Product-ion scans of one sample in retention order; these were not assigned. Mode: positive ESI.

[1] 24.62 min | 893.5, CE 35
MAJOR [over 10%]: 418.9 563.0 580.9 598.8 712.8 730.3 731.0 760.7 874.4. MINOR [up to 10%]: 875.1.

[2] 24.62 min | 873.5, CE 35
MAJOR [over 10%]: 417.0 579.1. MINOR [up to 10%]: 710.8 741.0.

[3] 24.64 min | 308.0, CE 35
MAJOR [over 10%]: 307.7. MINOR [up to 10%]: 265.6 289.8.

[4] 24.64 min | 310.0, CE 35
MAJOR [over 10%]: 309.6. MINOR [up to 10%]: 245.8 251.0 263.7 267.6 274.9 281.9 290.7 291.8 292.9.

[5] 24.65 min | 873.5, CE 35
MAJOR [over 10%]: 417.1 579.0. MINOR [up to 10%]: 711.0 741.0.

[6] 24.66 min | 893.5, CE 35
MAJOR [over 10%]: 419.0 562.9 580.9 598.7 712.8 730.8 760.7 874.8. MINOR [up to 10%]: 730.2 742.7.

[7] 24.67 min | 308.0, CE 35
MAJOR [over 10%]: 307.6. MINOR [up to 10%]: 249.9 265.7 272.7 279.9 289.7 290.9.

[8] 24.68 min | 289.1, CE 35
MAJOR [over 10%]: 288.8. MINOR [up to 10%]: 270.7.

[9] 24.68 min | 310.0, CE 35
MAJOR [over 10%]: 309.7. MINOR [up to 10%]: 267.7 291.8.

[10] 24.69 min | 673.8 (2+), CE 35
MAJOR [over 10%]: 230.0 456.8 457.4 545.8 552.2 559.7 642.1 656.1 673.9 1118.4.

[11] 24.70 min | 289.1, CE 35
MAJOR [over 10%]: 288.7. MINOR [up to 10%]: 270.7.

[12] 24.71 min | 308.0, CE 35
MAJOR [over 10%]: 307.7. MINOR [up to 10%]: 265.7 289.9.

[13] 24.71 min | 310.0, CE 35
MAJOR [over 10%]: 309.7. MINOR [up to 10%]: 267.6 291.8.

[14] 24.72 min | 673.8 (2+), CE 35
MAJOR [over 10%]: 502.3 559.4 639.1 655.4 656.4 673.6 675.4 711.1 874.1 1118.3.

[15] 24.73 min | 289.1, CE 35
MAJOR [over 10%]: 288.7. MINOR [up to 10%]: 270.8.

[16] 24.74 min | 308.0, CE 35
MAJOR [over 10%]: 307.7. MINOR [up to 10%]: 265.6.

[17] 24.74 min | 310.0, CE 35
MAJOR [over 10%]: 309.7. MINOR [up to 10%]: 267.6.

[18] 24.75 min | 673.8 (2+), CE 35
MAJOR [over 10%]: 476.4 523.5 613.5 629.1 639.0 655.5 673.6 873.2. MINOR [up to 10%]: 559.3 607.9.

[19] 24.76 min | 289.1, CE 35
MAJOR [over 10%]: 288.8.

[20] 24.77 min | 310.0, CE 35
MAJOR [over 10%]: 309.6. MINOR [up to 10%]: 181.0 237.9 267.7 268.7 274.0 281.7 290.8 291.8 292.7.

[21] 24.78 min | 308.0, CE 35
MAJOR [over 10%]: 307.7. MINOR [up to 10%]: 265.7 289.8.

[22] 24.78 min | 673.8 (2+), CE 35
MAJOR [over 10%]: 534.3 535.3 599.0 608.9 656.1 673.9 773.9 873.3 874.1 1117.2.

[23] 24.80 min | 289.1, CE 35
MAJOR [over 10%]: 288.7. MINOR [up to 10%]: 270.8.

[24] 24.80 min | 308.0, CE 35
MAJOR [over 10%]: 307.7. MINOR [up to 10%]: 265.6 289.8.

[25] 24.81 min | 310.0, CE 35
MAJOR [over 10%]: 309.7. MINOR [up to 10%]: 267.7 291.7.

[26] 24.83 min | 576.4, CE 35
MAJOR [over 10%]: 576.1. MINOR [up to 10%]: 519.1 558.2 559.2.

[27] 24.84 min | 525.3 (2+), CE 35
MAJOR [over 10%]: 294.8 414.0 456.6 576.1. MINOR [up to 10%]: 324.8 434.8 455.7 515.9.

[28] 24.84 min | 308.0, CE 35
MAJOR [over 10%]: 307.7. MINOR [up to 10%]: 265.7 289.8.

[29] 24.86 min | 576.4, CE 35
MAJOR [over 10%]: 576.1. MINOR [up to 10%]: 558.1 559.2.

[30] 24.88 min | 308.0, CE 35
MAJOR [over 10%]: 307.6. MINOR [up to 10%]: 265.6 266.8 271.8 279.8 284.7 289.9 291.0.

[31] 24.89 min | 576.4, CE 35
MAJOR [over 10%]: 576.2. MINOR [up to 10%]: 519.0 558.1 559.2.

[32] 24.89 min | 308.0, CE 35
MAJOR [over 10%]: 307.7. MINOR [up to 10%]: 265.6.

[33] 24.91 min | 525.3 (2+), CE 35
MAJOR [over 10%]: 294.6 414.1 455.9 456.6 576.1. MINOR [up to 10%]: 435.1 506.9 515.8 524.9 577.1.

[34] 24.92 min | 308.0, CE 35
MAJOR [over 10%]: 307.7. MINOR [up to 10%]: 265.7 289.9.

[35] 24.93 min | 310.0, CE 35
MAJOR [over 10%]: 309.6. MINOR [up to 10%]: 263.8 267.6 268.8 273.7 285.7 291.8 292.7.

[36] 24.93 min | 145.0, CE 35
MAJOR [over 10%]: 144.7.

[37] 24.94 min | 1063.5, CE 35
MAJOR [over 10%]: 415.1 577.0 738.9 900.8. MINOR [up to 10%]: 397.0 414.5 882.9 884.8 1044.4 1046.2.

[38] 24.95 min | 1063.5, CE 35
MAJOR [over 10%]: 415.1 576.9 739.0 901.0. MINOR [up to 10%]: 397.1 486.5 738.2 900.1 1045.1.

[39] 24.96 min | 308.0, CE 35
MAJOR [over 10%]: 307.7. MINOR [up to 10%]: 265.7 289.8.

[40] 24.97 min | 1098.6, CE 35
MAJOR [over 10%]: 610.0 692.7 855.2 914.4 1017.2 1063.1 1070.0 1080.0 1084.9 1098.5.

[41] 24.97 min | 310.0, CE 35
MAJOR [over 10%]: 309.7. MINOR [up to 10%]: 267.7.

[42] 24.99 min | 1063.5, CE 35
MAJOR [over 10%]: 415.0 576.9 739.0 901.1. MINOR [up to 10%]: 397.0 486.2 738.2 882.9 900.4 1044.9.

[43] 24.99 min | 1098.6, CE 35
MAJOR [over 10%]: 1061.6 1063.1 1080.0 1098.2. MINOR [up to 10%]: 311.0 831.4 1064.6 1078.0 1092.3 1097.0.

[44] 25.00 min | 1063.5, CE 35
MAJOR [over 10%]: 415.0 416.0 576.9 578.0 738.8 739.8 901.2 902.1. MINOR [up to 10%]: 900.2 1046.5.

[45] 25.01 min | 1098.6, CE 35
MAJOR [over 10%]: 471.2 915.3 1049.1 1054.9 1056.2 1064.1 1081.2 1090.0 1092.0 1096.8.

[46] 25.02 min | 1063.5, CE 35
MAJOR [over 10%]: 415.1 576.9 738.8 900.9. MINOR [up to 10%]: 397.0 486.4 720.7 738.2 900.3.

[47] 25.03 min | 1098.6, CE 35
MAJOR [over 10%]: 800.1 914.2 923.5 1038.5 1051.9 1062.4 1063.1 1079.8 1093.3. MINOR [up to 10%]: 946.3.

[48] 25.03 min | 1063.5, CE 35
MAJOR [over 10%]: 415.0 416.0 576.9 577.9 738.9 740.0 900.9 901.9. MINOR [up to 10%]: 883.9 1046.3.

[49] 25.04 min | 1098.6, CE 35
MAJOR [over 10%]: 415.5 656.1 737.0 1039.0 1040.6 1063.9 1064.5 1067.2 1081.8 1083.2.

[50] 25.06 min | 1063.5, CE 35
MAJOR [over 10%]: 414.9 577.0 739.0 900.9. MINOR [up to 10%]: 576.3 738.4 900.1 1045.0 1046.3 1063.5.

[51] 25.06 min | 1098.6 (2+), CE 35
MAJOR [over 10%]: 579.3 607.1 900.2 1062.9 1063.9 1098.2 1132.1 1329.7. MINOR [up to 10%]: 417.0 1059.9.

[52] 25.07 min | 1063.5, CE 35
MAJOR [over 10%]: 414.9 416.0 576.9 578.0 739.1 740.0 900.9 902.0 1046.3 1047.5.

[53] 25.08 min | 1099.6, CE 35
MAJOR [over 10%]: 608.1 663.2 775.9 915.2 923.1 1064.0 1067.1 1081.8 1090.8 1099.2.

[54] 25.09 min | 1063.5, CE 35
MAJOR [over 10%]: 415.0 576.9 738.8 900.8 1046.3. MINOR [up to 10%]: 397.0 416.2 720.8 882.8 1044.9.

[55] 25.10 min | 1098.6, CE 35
MAJOR [over 10%]: 1062.9 1079.6. MINOR [up to 10%]: 609.1 830.8 832.4 922.1 1016.7 1044.8 1080.4 1098.8.

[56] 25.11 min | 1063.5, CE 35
MAJOR [over 10%]: 415.0 416.1 576.9 578.0 738.8 739.9 902.0 1046.2 1047.4. MINOR [up to 10%]: 901.0.

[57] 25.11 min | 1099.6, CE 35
MAJOR [over 10%]: 810.9 872.7 912.7 1050.6 1063.5 1064.2 1078.7 1081.5 1082.3 1099.5.

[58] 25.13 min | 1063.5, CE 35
MAJOR [over 10%]: 415.0 576.9 738.8 900.9 1046.3. MINOR [up to 10%]: 396.9 416.2 578.3 902.3 1045.0.

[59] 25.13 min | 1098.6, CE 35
MAJOR [over 10%]: 1063.0 1098.5. MINOR [up to 10%]: 594.8 609.2 831.7 886.8 890.5 1035.7 1061.7 1080.8.

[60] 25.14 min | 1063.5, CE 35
MAJOR [over 10%]: 398.0 415.0 416.1 576.9 578.1 740.0 902.0 903.3 1046.3 1047.3.

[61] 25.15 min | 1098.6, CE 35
MAJOR [over 10%]: 619.3 914.3 935.4 936.8 950.6 1035.9 1058.6 1063.9 1081.5 1092.5.

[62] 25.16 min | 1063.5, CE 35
MAJOR [over 10%]: 415.0 416.1 576.9 578.1 738.9 900.8 902.3 1046.3. MINOR [up to 10%]: 396.9 1045.0.

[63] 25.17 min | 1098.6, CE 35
MAJOR [over 10%]: 780.1 1062.9 1080.9. MINOR [up to 10%]: 582.4 715.7 832.1 922.1 1010.4 1040.3 1079.8.

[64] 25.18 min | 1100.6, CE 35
MAJOR [over 10%]: 646.9 664.2 665.1 777.1 970.3 1019.9 1055.0 1065.1 1083.4 1100.4.

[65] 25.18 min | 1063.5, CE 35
MAJOR [over 10%]: 398.0 415.0 416.0 577.0 578.1 740.0 902.2 1046.2 1047.2. MINOR [up to 10%]: 903.3.

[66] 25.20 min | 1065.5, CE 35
MAJOR [over 10%]: 416.9 578.3 579.0 740.9 903.1 1047.4 1065.3. MINOR [up to 10%]: 902.3 1046.7 1048.4.

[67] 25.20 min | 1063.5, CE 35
MAJOR [over 10%]: 415.0 416.2 576.9 578.2 738.8 900.9 902.1 1046.3. MINOR [up to 10%]: 882.9 1044.9.

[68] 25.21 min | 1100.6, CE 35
MAJOR [over 10%]: 665.0 777.0 873.3 875.0 969.6 988.4 1043.3 1064.7 1082.9 1083.7.

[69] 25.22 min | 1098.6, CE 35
MAJOR [over 10%]: 377.6 714.8 813.3 913.8 1037.3 1038.4 1059.3 1063.1 1089.0 1098.2.

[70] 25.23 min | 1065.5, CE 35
MAJOR [over 10%]: 417.0 579.0 741.0 903.1 1065.3. MINOR [up to 10%]: 884.9 902.3 1047.2.

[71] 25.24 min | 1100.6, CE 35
MAJOR [over 10%]: 484.4 485.9 665.0 777.2 938.0 938.8 1043.2 1063.7 1082.9 1083.5.

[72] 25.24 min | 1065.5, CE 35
MAJOR [over 10%]: 417.1 418.1 579.0 580.0 741.0 742.0 903.4 904.1 1065.2. MINOR [up to 10%]: 1048.0.

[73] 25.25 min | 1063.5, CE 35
MAJOR [over 10%]: 414.9 416.1 577.0 578.2 902.3 1046.4. MINOR [up to 10%]: 398.1 738.9 900.8 1045.7.

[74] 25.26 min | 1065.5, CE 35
MAJOR [over 10%]: 417.0 578.5 579.1 740.9 902.9 1065.3. MINOR [up to 10%]: 399.0 885.0 902.2 1047.1.

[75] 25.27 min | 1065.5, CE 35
MAJOR [over 10%]: 417.0 418.0 579.0 580.0 741.0 741.9 903.2 904.1 1065.3. MINOR [up to 10%]: 324.8.

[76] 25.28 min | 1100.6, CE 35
MAJOR [over 10%]: 486.0 647.1 665.0 738.9 777.1 924.4 988.0 1015.3 1064.8 1083.3.

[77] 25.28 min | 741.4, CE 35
MAJOR [over 10%]: 435.0 579.0. MINOR [up to 10%]: 273.0 416.9.

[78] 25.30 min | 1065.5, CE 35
MAJOR [over 10%]: 417.1 579.0 740.9 903.0. MINOR [up to 10%]: 324.7 399.1 578.4 885.1 902.3 1065.2.

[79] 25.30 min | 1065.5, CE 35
MAJOR [over 10%]: 417.0 418.0 578.9 580.0 741.1 742.0 904.0. MINOR [up to 10%]: 886.1 902.8 1048.0.

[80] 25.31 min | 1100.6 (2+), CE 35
MAJOR [over 10%]: 485.0 647.0 665.1 892.4 1043.4 1073.1 1080.7 1082.3 1083.3 1094.2.

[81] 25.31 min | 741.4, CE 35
MAJOR [over 10%]: 435.1 579.0. MINOR [up to 10%]: 272.9 416.9.

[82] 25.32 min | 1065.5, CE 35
MAJOR [over 10%]: 417.0 579.0 740.9 903.0. MINOR [up to 10%]: 399.0 884.9 902.4.

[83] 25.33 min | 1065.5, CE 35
MAJOR [over 10%]: 417.0 418.0 579.1 580.0 741.2 742.0 903.2 904.0. MINOR [up to 10%]: 399.0 886.0.

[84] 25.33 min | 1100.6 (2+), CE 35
MAJOR [over 10%]: 597.1 646.4 647.3 664.9 777.1 891.1 939.1 970.1 1043.2 1083.2.

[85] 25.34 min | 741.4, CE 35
MAJOR [over 10%]: 578.9. MINOR [up to 10%]: 273.0 417.0 435.0.

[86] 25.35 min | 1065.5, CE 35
MAJOR [over 10%]: 417.1 579.0 741.1 902.9. MINOR [up to 10%]: 399.0 740.3 885.0.

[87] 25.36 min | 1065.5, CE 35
MAJOR [over 10%]: 417.0 418.0 579.0 580.0 741.1 742.0 903.2 903.9. MINOR [up to 10%]: 886.1 1048.0.

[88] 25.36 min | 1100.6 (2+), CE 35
MAJOR [over 10%]: 557.6 566.3 577.3 665.0 777.6 891.0 1019.2 1082.4 1083.3 1377.2.

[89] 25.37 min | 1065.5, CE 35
MAJOR [over 10%]: 417.0 418.0 419.0 579.0 580.0 581.0 740.8 741.9 742.9 905.0.

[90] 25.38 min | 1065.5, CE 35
MAJOR [over 10%]: 416.9 579.1 740.9 903.0. MINOR [up to 10%]: 399.1 885.0 902.2.

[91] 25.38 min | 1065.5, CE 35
MAJOR [over 10%]: 417.0 418.0 579.1 580.0 741.1 742.0 886.0 903.9. MINOR [up to 10%]: 399.0 902.8.

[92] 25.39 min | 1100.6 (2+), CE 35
MAJOR [over 10%]: 598.0 647.0 665.2 776.7 817.6 1100.4 1438.1.

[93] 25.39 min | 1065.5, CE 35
MAJOR [over 10%]: 417.0 418.0 419.0 579.0 580.0 581.1 741.0 742.0 743.0 905.0.

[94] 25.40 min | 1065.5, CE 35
MAJOR [over 10%]: 417.0 579.1 740.9 902.9. MINOR [up to 10%]: 399.0 705.0 885.0.

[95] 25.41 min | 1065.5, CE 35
MAJOR [over 10%]: 416.9 418.0 579.0 580.0 741.0 742.0 903.1 904.1. MINOR [up to 10%]: 324.5 885.9.

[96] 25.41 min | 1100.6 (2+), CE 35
MAJOR [over 10%]: 338.9 463.2 484.9 810.1 1083.3 1100.5.

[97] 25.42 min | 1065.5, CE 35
MAJOR [over 10%]: 417.0 418.0 419.0 579.2 580.0 581.0 741.0 742.0 743.0 905.0.

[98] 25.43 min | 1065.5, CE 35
MAJOR [over 10%]: 417.0 578.9 740.9 903.0. MINOR [up to 10%]: 399.0 740.3 902.4.

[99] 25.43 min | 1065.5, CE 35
MAJOR [over 10%]: 417.0 418.0 579.0 580.0 740.9 741.9 903.9. MINOR [up to 10%]: 399.1 903.3 1047.8.

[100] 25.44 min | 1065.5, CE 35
MAJOR [over 10%]: 416.9 417.9 419.0 579.0 580.0 581.0 741.0 742.0 743.0 904.9.

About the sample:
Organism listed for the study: Solanum lycopersicum
Acquired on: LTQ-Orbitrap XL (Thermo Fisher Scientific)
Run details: organism: Solanum lycopersicum; tissue: fruit; dev stage: stage 4 fruit; ecotype: Micro-Tom; cultivar: Micro-Tom
Study: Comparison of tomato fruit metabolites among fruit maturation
